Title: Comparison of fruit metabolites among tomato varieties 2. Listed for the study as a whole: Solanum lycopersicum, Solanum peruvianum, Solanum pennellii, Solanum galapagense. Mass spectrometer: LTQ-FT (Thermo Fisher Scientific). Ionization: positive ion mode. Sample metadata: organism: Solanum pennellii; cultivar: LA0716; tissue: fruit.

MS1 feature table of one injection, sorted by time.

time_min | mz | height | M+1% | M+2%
23.02 | 1315.851 | 8.4e4 | - | -
23.02 | 533.302 | 5.1e4 | - | -
23.02 | 524.781 | 3.8e4 | - | -
23.02 | 1049.543 | 2.0e4 | - | -
23.05 | 142.098 | 7.6e4 | - | -
23.05 | 1213.590 | 5.5e4 | - | -
23.05 | 235.179 | 4.0e4 | - | -
23.05 | 595.386 | 2.6e4 | - | -
23.05 | 397.223 | 2.5e4 | - | -
23.05 | 239.212 | 1.8e4 | - | -
23.08 | 988.515 | 8.9e4 | 39 | -
23.08 | 1004.510 | 6.3e4 | - | -
23.11 | 679.259 | 2.9e4 | - | -
23.11 | 207.159 | 1.3e4 | - | -
23.14 | 658.329 | 1.6e5 | 22 | -
23.14 | 338.181 | 1.1e5 | - | -
23.14 | 641.303 | 1.1e5 | - | -
23.14 | 380.033 | 1.0e5 | - | -
23.14 | 321.152 | 7.6e4 | - | -
23.14 | 929.432 | 4.0e4 | - | -
23.14 | 249.206 | 3.6e4 | - | -
23.14 | 663.284 | 2.8e4 | - | -
23.14 | 1339.194 | 2.5e4 | - | -
23.14 | 491.155 | 2.3e4 | - | -
23.14 | 970.493 | 2.2e4 | - | -
23.14 | 1209.594 | 1.7e4 | - | -
23.17 | 321.158 | 3.2e4 | - | -
23.17 | 1081.548 | 2.9e4 | - | -
23.17 | 143.118 | 1.4e4 | - | -
23.20 | 1018.561 | 9.2e4 | 61 | -
23.20 | 509.784 | 8.2e4 | - | -
23.20 | 1106.578 | 3.4e4 | - | -
23.20 | 518.297 | 1.5e4 | - | -
23.23 | 266.233 | 3.9e4 | - | -
23.23 | 1079.498 | 2.1e4 | - | -
23.26 | 677.283 | 9.0e4 | 33 | -
23.26 | 978.414 | 1.5e4 | - | -
23.29 | 463.124 | 4.7e4 | - | -
23.29 | 851.299 | 1.6e4 | - | -
23.29 | 677.269 | 1.4e4 | - | -
